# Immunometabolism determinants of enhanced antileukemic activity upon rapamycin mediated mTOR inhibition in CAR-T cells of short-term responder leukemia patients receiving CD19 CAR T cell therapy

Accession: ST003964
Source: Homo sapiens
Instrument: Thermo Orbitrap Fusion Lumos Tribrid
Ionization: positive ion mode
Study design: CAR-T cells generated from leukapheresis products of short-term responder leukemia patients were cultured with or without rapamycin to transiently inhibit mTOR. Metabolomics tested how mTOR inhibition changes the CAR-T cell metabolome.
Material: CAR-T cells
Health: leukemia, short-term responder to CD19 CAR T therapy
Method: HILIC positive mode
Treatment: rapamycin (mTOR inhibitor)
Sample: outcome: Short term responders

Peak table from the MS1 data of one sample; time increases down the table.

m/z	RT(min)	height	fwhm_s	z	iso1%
144.988	2.00	3.9e5	18	-	-
747.572	2.00	3.8e5	76	-	-
838.712	2.00	1.5e5	7	-	-
102.131	2.01	5.3e5	5	-	-
230.175	2.01	2.7e5	9	-	-
453.369	2.01	1.7e5	7	-	-
139.123	2.02	7.7e5	2	-	-
794.685	2.02	5.5e5	5	1	47
632.633	2.02	4.4e5	5	1	59
212.164	2.02	3.8e5	9	-	-
648.629	2.02	1.7e5	4	1	56
432.238	2.02	1.4e5	12	-	-
630.618	2.03	5.7e5	5	1	42
798.681	2.03	1.7e5	5	-	-
81.045	2.04	7.2e5	9	-	-
110.060	2.04	1.3e5	73	-	-
792.670	2.05	5.9e5	5	1	55
808.665	2.05	1.6e5	3	-	-
766.655	2.06	6.0e5	4	1	30
604.603	2.06	4.6e5	5	1	38
102.124	2.06	1.9e5	7	-	-
808.584	2.06	1.4e5	17	-	-
784.665	2.07	9.8e5	5	1	57
139.123	2.07	8.0e5	5	-	-
144.989	2.07	3.2e5	17	-	-
753.561	2.07	2.6e5	61	-	-
144.975	2.07	2.3e5	8	-	-
782.649	2.07	1.5e5	5	-	-
270.279	2.07	1.4e5	18	-	-
153.139	2.07	1.4e5	66	-	-
79.021	2.08	1.0e6	10	-	-
123.055	2.09	1.3e6	3	-	-
702.587	2.10	5.7e5	5	-	-
540.535	2.10	5.6e5	4	1	40
744.553	2.10	4.4e5	80	-	-
327.201	2.10	4.2e5	6	-	-
254.248	2.10	2.7e5	9	-	-
719.541	2.10	1.6e5	21	-	-
720.552	2.10	1.5e5	32	-	-
237.112	2.11	1.2e5	26	-	-
756.634	2.12	2.0e5	4	1	65
168.065	2.13	1.8e5	7	-	-
102.131	2.14	3.7e5	17	-	-
299.149	2.15	3.2e5	6	-	-
728.603	2.15	2.8e5	6	1	56
371.227	2.15	2.0e5	7	-	-
710.593	2.15	1.8e5	4	1	52
548.540	2.15	1.6e5	4	-	-
165.076	2.15	1.6e5	4	-	-
388.254	2.16	1.1e6	6	1	18
135.080	2.16	2.4e5	6	-	-
230.248	2.17	2.1e5	48	-	-
152.090	2.17	1.9e5	28	-	-
212.128	2.17	1.4e5	55	-	-
316.176	2.17	1.3e5	5	-	-
548.327	2.17	1.3e5	64	-	-
240.232	2.18	1.3e5	6	-	-
264.269	2.19	4.5e5	5	-	-
144.990	2.19	2.2e5	6	-	-
256.264	2.19	1.5e5	25	-	-
722.554	2.20	2.5e5	5	1	35
502.498	2.20	2.2e5	6	1	43
748.578	2.20	1.6e5	26	-	-
113.071	2.20	1.3e5	37	-	-
316.321	2.21	7.7e5	5	1	21
198.149	2.21	3.2e5	15	-	-
538.519	2.22	2.5e5	6	1	41
772.583	2.22	1.5e5	30	-	-
282.279	2.22	1.3e5	10	-	-
432.280	2.23	9.0e5	6	1	24
672.541	2.23	1.3e5	5	-	-
415.253	2.23	1.2e5	5	-	-
216.159	2.24	1.4e5	10	-	-
740.521	2.24	1.2e5	13	-	-
79.021	2.26	5.7e5	16	-	-
121.084	2.28	3.7e5	37	-	-
211.997	2.28	1.5e5	6	-	-
633.581	2.28	1.2e5	6	-	-
157.170	2.29	2.6e5	74	-	-
649.466	2.30	1.2e5	5	-	-
808.546	2.31	1.3e5	21	-	-
748.527	2.32	1.6e5	45	-	-
105.954	2.33	5.8e5	35	-	-
81.045	2.34	7.6e5	10	-	-
476.306	2.34	5.5e5	7	1	27
102.131	2.34	3.3e5	20	-	-
218.154	2.34	1.3e5	4	-	-
254.018	2.35	3.2e5	203	-	-
155.107	2.35	1.2e5	61	-	-
121.966	2.36	1.3e6	5	-	-
254.024	2.36	1.8e5	31	-	-
400.378	2.37	1.4e5	5	-	-
139.123	2.38	8.2e5	22	-	-
97.076	2.38	6.8e5	28	-	-
718.537	2.38	3.5e5	68	-	-
157.061	2.38	1.7e5	8	-	-
94.065	2.38	1.5e5	14	-	-
522.597	2.39	7.4e5	6	1	38
81.045	2.40	6.5e5	6	-	-
520.333	2.40	3.5e5	8	-	-
438.298	2.42	1.9e5	7	-	-
421.272	2.42	1.5e5	8	-	-
102.131	2.44	3.8e5	20	-	-
81.045	2.47	7.2e5	4	-	-
356.352	2.47	1.4e5	4	-	-
102.131	2.48	4.7e5	26	-	-
144.989	2.48	3.4e5	26	-	-
178.123	2.49	1.8e5	132	-	-
253.191	2.49	1.3e5	24	-	-
564.359	2.50	2.5e5	8	-	-
290.269	2.52	2.7e5	16	-	-
156.113	2.53	6.4e5	58	-	-
632.569	2.53	1.2e5	8	-	-
121.966	2.54	1.6e6	11	-	-
156.138	2.54	2.8e5	45	-	-
144.975	2.54	2.6e5	6	-	-
816.701	2.54	1.3e5	29	-	-
812.577	2.54	1.3e5	23	-	-
103.955	2.55	1.4e6	75	-	-
144.989	2.55	3.4e5	17	-	-
809.583	2.55	1.6e5	24	-	-
211.997	2.55	1.2e5	10	-	-
139.123	2.56	8.3e5	12	-	-
175.152	2.57	1.3e5	12	-	-
267.207	2.57	1.2e5	60	-	-
144.976	2.58	3.0e5	8	-	-
187.957	2.58	1.8e5	11	-	-
326.378	2.60	3.4e5	4	1	28
630.194	2.60	1.2e5	11	-	-
174.149	2.61	1.3e6	13	-	-
144.991	2.61	2.2e5	9	-	-
172.133	2.61	1.3e5	36	-	-
608.386	2.62	1.8e5	7	-	-
107.060	2.62	1.4e5	48	-	-
110.021	2.62	1.3e5	12	-	-
334.186	2.62	1.3e5	48	-	-
154.123	2.62	1.2e5	4	-	-
750.542	2.65	3.5e5	73	-	-
298.347	2.65	3.4e5	6	1	32
96.044	2.65	1.9e5	14	-	-
121.966	2.67	1.4e6	16	-	-
81.045	2.67	7.2e5	4	-	-
185.959	2.67	3.4e5	21	-	-
144.990	2.67	2.8e5	3	-	-
164.007	2.67	1.5e5	22	-	-
152.071	2.68	5.0e5	15	-	-
171.085	2.68	2.4e5	16	-	-
757.549	2.68	1.8e5	27	-	-
720.552	2.68	1.6e5	13	-	-
654.554	2.68	1.6e5	16	-	-
785.583	2.68	1.5e5	22	-	-
102.131	2.69	4.4e5	17	-	-
651.535	2.69	2.7e5	25	-	-
134.060	2.69	1.4e5	14	-	-
298.097	2.70	8.1e5	8	1	14
373.098	2.71	1.3e5	37	-	-
250.094	2.71	1.3e5	7	-	-
724.527	2.72	4.9e5	71	-	-
751.546	2.72	1.7e5	21	-	-
792.553	2.72	1.6e5	47	-	-
378.212	2.72	1.3e5	49	-	-
341.305	2.72	1.2e5	50	-	-
106.086	2.74	3.3e5	177	-	-
270.316	2.74	2.1e5	7	-	-
652.411	2.74	1.8e5	8	-	-
360.363	2.74	1.6e5	13	-	-
100.076	2.75	6.9e5	2	-	-
293.223	2.75	1.2e5	30	-	-
759.564	2.76	1.1e6	30	-	-
368.425	2.77	7.6e5	8	1	23
632.569	2.77	1.6e5	17	-	-
139.123	2.78	8.3e5	19	-	-
144.989	2.78	3.3e5	9	-	-
130.065	2.78	1.7e5	40	-	-
211.997	2.78	1.4e5	9	-	-
731.533	2.78	1.3e5	32	-	-
332.331	2.79	5.9e5	9	1	32
102.134	2.79	1.7e5	22	-	-
214.142	2.80	1.8e5	5	-	-
764.569	2.80	1.3e5	7	-	-
606.554	2.81	1.2e6	123	-	-
81.045	2.81	7.9e5	8	-	-
340.394	2.81	1.6e5	6	-	-
274.165	2.81	1.3e5	32	-	-
416.216	2.81	1.2e5	25	-	-
100.076	2.82	7.0e5	15	-	-
358.368	2.82	2.6e5	5	-	-
144.975	2.82	2.3e5	5	-	-
633.580	2.82	1.6e5	5	-	-
167.107	2.82	1.2e5	33	-	-
786.563	2.83	1.2e5	46	1	59
603.535	2.84	5.5e5	39	-	-
429.089	2.84	1.7e5	20	-	-
97.076	2.85	6.6e5	22	-	-
312.363	2.86	6.9e5	8	1	33
304.300	2.86	3.8e5	9	1	35
604.538	2.87	2.3e5	45	-	-
392.228	2.88	1.4e5	33	-	-
397.963	2.90	2.0e5	87	-	-
787.668	2.90	1.4e5	25	-	-
